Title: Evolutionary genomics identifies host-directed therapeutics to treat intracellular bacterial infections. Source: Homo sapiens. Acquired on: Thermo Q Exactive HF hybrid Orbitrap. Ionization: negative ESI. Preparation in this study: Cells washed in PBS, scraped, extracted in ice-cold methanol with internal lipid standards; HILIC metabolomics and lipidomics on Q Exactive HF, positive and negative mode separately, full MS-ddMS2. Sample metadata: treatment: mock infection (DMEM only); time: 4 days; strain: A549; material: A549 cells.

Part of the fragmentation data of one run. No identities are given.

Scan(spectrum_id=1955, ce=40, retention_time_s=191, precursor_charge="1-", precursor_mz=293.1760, Mz=[55.9170,71.0126,79.9566,96.9590,115.0284,136.0880,177.0912,192.1149,193.1588,205.1234,220.1459,221.1544,236.1050,249.1841,274.8819,293.1778], h=[0.044,0.093,0.063,0.398,0.059,0.264,0.075,0.266,0.579,0.088,0.581,1.000,0.776,0.246,0.070,0.771])

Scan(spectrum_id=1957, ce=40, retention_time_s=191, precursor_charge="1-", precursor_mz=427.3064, Mz=[55.3044,68.1117,74.7430,80.1888,237.3002,301.7879], h=[0.596,0.607,0.698,0.567,0.577,1.000])

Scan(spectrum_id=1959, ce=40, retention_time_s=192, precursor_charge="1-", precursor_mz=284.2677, Mz=[71.9065,161.0903,284.2679], h=[0.019,0.019,1.000])

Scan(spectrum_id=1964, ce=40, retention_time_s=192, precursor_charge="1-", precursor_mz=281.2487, Mz=[281.2487,281.3239], h=[1.000,0.011])

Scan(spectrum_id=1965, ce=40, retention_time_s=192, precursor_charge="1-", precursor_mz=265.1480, Mz=[55.7071,66.8468,96.9589,169.4128,209.5632,265.1483], h=[0.026,0.032,1.000,0.031,0.037,0.932])

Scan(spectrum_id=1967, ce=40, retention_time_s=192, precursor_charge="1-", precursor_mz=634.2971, Mz=[61.9871,143.9523,164.0053,301.7709,312.2904,575.1556], h=[0.383,0.078,0.081,0.091,1.000,0.077])

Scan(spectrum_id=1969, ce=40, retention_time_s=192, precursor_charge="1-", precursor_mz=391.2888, Mz=[59.0126,301.7971,331.2674], h=[1.000,0.017,0.018])

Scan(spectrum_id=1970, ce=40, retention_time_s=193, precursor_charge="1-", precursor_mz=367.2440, Mz=[63.9639,98.9218,139.8218,207.8053], h=[0.942,0.895,1.000,0.952])

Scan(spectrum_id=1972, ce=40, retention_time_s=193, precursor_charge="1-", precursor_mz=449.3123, Mz=[132.9174,148.8550,180.8601,301.7877], h=[0.503,0.510,0.526,1.000])

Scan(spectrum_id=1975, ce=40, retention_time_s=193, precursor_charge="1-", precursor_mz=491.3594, Mz=[54.0616,61.0802,82.1127,124.1540,282.7931,301.7783,301.8136,388.0466], h=[0.448,0.500,0.442,0.439,0.479,1.000,0.502,0.480])

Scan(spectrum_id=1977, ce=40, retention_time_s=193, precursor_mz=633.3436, Mz=[61.9871,71.9793,122.9553,301.8030], h=[1.000,0.086,0.088,0.157])

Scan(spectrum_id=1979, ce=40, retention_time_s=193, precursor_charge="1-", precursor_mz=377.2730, Mz=[59.4265,71.9707,79.5735,96.3957,107.5049,301.7815,367.7568], h=[0.835,0.765,0.745,0.837,0.763,1.000,0.863])

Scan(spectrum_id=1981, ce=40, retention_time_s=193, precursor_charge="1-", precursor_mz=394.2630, Mz=[59.0128,61.9870,95.9482,173.1452,183.8245,220.9860,301.7939], h=[0.062,1.000,0.055,0.053,0.056,0.060,0.199])

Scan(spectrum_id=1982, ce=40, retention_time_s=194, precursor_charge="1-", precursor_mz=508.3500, Mz=[61.9871,80.8879,263.1826,301.7753,301.8074,357.7780,362.7487], h=[1.000,0.209,0.222,0.254,0.234,0.202,0.276])

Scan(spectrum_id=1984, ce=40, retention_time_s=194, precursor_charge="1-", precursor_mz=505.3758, Mz=[55.0046,59.0126,70.0114,251.9709,301.7890,364.9229,445.3560], h=[0.058,1.000,0.060,0.064,0.213,0.064,0.098])

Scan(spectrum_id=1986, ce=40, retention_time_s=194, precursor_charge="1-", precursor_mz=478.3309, Mz=[78.9577,79.9021,140.0107,196.0385,237.2532,301.8002,478.3282], h=[1.000,0.084,0.127,0.245,0.082,0.236,0.932])

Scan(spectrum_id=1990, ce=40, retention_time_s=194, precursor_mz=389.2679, Mz=[58.9598,59.0126,176.7914,252.9658,258.9632,301.7829,307.2642,389.2631], h=[0.066,0.446,0.065,0.073,0.074,0.185,1.000,0.329])

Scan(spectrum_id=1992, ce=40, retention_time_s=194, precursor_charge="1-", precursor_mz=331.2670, Mz=[60.9741,74.9744,76.9690,79.0382,295.2477,301.7916,313.2560,331.2676], h=[0.075,0.049,0.053,0.043,0.096,0.067,0.147,1.000])

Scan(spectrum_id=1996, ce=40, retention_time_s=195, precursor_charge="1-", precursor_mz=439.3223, Mz=[59.0128,61.9872,73.0281,245.2825,301.8076,383.2968,439.3236], h=[0.211,0.085,0.142,0.068,0.109,0.288,1.000])

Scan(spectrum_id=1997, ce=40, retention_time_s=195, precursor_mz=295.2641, Mz=[50.9631,51.0761,295.2634], h=[0.033,0.033,1.000])

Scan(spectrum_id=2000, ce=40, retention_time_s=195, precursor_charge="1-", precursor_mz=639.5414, Mz=[61.9874,215.2204,301.8037,307.2637,308.9726,367.9464,370.7404,632.5294], h=[0.177,0.134,0.353,1.000,0.113,0.112,0.133,0.129])

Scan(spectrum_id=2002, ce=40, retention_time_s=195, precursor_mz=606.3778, Mz=[61.9871,78.9580,103.8781,152.9948,164.1798,301.8050,398.4319,425.1737,519.3431,580.1498], h=[0.142,0.577,0.091,1.000,0.111,0.149,0.128,0.125,0.605,0.112])

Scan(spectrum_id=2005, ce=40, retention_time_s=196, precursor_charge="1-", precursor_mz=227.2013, Mz=[56.9478,57.0334,147.8390,227.2010], h=[0.047,0.086,0.050,1.000])

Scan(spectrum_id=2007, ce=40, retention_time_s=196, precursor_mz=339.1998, Mz=[183.0118,268.7607,301.7775,339.2000], h=[0.404,0.062,0.073,1.000])

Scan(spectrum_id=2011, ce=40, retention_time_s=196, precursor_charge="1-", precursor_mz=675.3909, Mz=[61.9871,236.8450,294.8178,301.7898,348.2932], h=[1.000,0.063,0.064,0.198,0.069])

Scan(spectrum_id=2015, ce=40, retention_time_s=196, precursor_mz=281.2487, Mz=[281.1512,281.2484,281.3212], h=[0.005,1.000,0.007])

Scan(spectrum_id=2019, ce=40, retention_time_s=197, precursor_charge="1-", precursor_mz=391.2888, Mz=[59.0125,301.8037,331.2660], h=[1.000,0.012,0.019])

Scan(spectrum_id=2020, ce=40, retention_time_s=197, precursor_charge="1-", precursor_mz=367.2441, Mz=[69.9587,108.1428,186.9586,301.7851], h=[0.632,0.608,0.572,1.000])

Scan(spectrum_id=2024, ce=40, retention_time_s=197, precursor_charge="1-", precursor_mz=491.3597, Mz=[54.2824,56.5157,77.6296,86.0156,96.3921,97.7520,120.2062,121.2946,158.4217,301.7961], h=[0.293,0.327,0.387,0.347,0.367,0.376,0.385,0.363,0.428,1.000])

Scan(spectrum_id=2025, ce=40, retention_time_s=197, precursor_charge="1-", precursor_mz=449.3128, Mz=[54.5988,61.0270,70.3593,70.8963,98.4796,112.6486,301.7750], h=[0.795,0.862,0.772,0.660,0.739,0.619,1.000])

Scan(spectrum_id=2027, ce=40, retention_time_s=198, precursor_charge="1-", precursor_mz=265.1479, Mz=[76.0139,95.1306,96.9590,116.0840,128.8710,162.0949,233.7721,265.1476], h=[0.033,0.034,1.000,0.035,0.036,0.032,0.042,0.807])

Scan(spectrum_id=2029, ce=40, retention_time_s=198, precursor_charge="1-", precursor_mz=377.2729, Mz=[88.0838,121.1285,165.1366,295.2653,301.7732,301.8063,330.7735], h=[0.365,0.364,0.360,1.000,0.476,0.676,0.372])

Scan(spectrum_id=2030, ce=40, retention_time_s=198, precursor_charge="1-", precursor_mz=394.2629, Mz=[59.0127,61.9871,254.2592,301.7817,341.0970], h=[0.126,1.000,0.068,0.173,0.069])

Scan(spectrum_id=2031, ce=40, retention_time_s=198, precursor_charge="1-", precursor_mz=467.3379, Mz=[59.0125,61.9874,151.9996,285.7105,289.2574,301.7838,456.0617], h=[1.000,0.041,0.040,0.040,0.046,0.140,0.048])

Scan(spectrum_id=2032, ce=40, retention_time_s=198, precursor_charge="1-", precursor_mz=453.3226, Mz=[103.8624,215.7740,301.8108,435.3848], h=[0.825,0.781,0.944,1.000])

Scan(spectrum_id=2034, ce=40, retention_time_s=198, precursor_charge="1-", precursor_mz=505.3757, Mz=[59.0125,59.9363,301.7677,301.8080,380.6533,445.3551,471.2190], h=[1.000,0.047,0.084,0.092,0.042,0.105,0.044])

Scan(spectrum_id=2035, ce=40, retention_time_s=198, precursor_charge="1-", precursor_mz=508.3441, Mz=[61.9870,78.9578,145.8632,206.2643,301.7812,301.8159,311.2954,504.5580,508.3403], h=[0.456,0.164,0.088,0.070,0.177,0.089,1.000,0.079,0.237])

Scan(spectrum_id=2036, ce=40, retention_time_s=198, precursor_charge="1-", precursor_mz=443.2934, Mz=[75.4796,77.6315,77.8364,85.2494,108.8908,211.7368,215.4804,301.7888,355.5871], h=[0.275,0.345,0.267,0.283,0.327,0.331,0.401,1.000,0.292])

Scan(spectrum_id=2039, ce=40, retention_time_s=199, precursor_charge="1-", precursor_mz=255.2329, Mz=[255.2328,255.2959], h=[1.000,0.007])

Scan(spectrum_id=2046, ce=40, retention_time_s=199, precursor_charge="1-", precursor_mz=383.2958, Mz=[59.0126,66.9881,83.0492,123.9252,124.8391,275.1150,283.7675,301.7845,339.3066,383.2950], h=[0.062,0.046,0.084,0.049,0.052,0.047,0.050,0.086,0.089,1.000])

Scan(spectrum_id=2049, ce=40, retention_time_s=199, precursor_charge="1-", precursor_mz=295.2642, Mz=[86.0223,103.0796,176.8975,216.0926,295.2639], h=[0.011,0.010,0.010,0.013,1.000])

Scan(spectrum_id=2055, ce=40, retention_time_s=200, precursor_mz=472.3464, Mz=[61.9871,79.9562,174.7869,217.7538,240.0540,301.7895,472.3471], h=[0.807,0.184,0.114,0.100,0.134,0.450,1.000])

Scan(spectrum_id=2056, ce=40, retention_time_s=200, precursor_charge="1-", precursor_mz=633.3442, Mz=[61.9871,70.9065,218.8024,301.7984], h=[1.000,0.063,0.064,0.099])

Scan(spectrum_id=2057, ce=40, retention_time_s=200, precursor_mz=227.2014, Mz=[57.4019,109.5862,143.0962,227.2013], h=[0.045,0.049,0.052,1.000])

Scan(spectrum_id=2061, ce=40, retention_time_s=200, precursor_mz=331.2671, Mz=[76.9687,295.2460,301.7996,313.2564,331.2670], h=[0.096,0.153,0.138,0.227,1.000])

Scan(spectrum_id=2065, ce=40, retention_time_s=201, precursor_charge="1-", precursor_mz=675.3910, Mz=[61.9870,65.0390,150.1626,173.8631,301.7959], h=[1.000,0.057,0.071,0.060,0.349])

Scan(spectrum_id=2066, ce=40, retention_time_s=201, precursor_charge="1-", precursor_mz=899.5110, Mz=[78.9577,152.9950,260.9851,281.7120,301.7719,301.8060,620.8199,655.0568,899.5137], h=[0.844,1.000,0.139,0.165,0.276,0.235,0.169,0.207,0.292])

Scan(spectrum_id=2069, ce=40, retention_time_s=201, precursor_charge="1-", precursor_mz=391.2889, Mz=[59.0125,301.7855,331.2655], h=[1.000,0.013,0.019])

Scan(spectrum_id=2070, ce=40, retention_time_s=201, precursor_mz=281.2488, Mz=[70.3102,281.2485], h=[0.012,1.000])

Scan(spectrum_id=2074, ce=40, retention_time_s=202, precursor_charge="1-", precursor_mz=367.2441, Mz=[65.9131,95.0788,162.0110,183.0454,277.7085,301.7806,333.0847], h=[0.360,0.426,0.391,0.424,0.435,1.000,0.380])

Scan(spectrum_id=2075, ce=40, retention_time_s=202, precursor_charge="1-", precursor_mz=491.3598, Mz=[219.9649,231.8441,301.7978,352.9593], h=[0.533,0.506,1.000,0.590])

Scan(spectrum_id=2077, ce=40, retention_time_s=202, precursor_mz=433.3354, Mz=[59.0127,241.5462,301.7872,302.0162], h=[1.000,0.172,0.253,0.225])

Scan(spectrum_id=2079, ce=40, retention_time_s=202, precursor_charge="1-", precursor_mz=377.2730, Mz=[154.0986,234.2759,235.2721,301.7787], h=[0.490,0.488,0.530,1.000])

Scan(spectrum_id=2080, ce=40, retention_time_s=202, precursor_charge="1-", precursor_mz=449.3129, Mz=[64.2396,65.5482,94.1764,142.8035,152.9945,274.5667], h=[0.530,0.517,0.545,0.625,1.000,0.624])

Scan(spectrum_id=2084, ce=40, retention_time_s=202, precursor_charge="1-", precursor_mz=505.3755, Mz=[59.0125,181.2234,190.1076,206.2582,301.8012,445.3533], h=[1.000,0.043,0.040,0.037,0.102,0.092])

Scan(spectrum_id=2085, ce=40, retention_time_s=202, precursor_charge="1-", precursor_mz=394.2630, Mz=[61.9870,162.0815,172.8643,301.7706,301.8069], h=[1.000,0.061,0.061,0.085,0.072])

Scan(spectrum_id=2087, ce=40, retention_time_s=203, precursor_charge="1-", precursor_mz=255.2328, Mz=[154.9465,255.2327], h=[0.008,1.000])

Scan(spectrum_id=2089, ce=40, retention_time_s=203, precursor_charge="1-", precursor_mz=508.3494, Mz=[59.0129,61.9871,106.0101,226.9188,270.1790,301.8027], h=[0.159,1.000,0.188,0.180,0.199,0.324])

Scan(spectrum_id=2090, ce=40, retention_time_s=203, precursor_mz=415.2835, Mz=[59.0125,86.0202,130.1469,131.9199,145.1536,216.9258,265.1054,301.7894,333.2793,365.3201,415.2830], h=[0.781,0.100,0.080,0.079,0.074,0.092,0.080,0.149,1.000,0.096,0.188])

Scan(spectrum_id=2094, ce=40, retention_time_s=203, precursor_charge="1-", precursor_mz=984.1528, Mz=[70.0015,73.9725,263.7393,301.7726,301.8069,398.6953], h=[0.478,0.537,0.493,1.000,0.844,0.557])
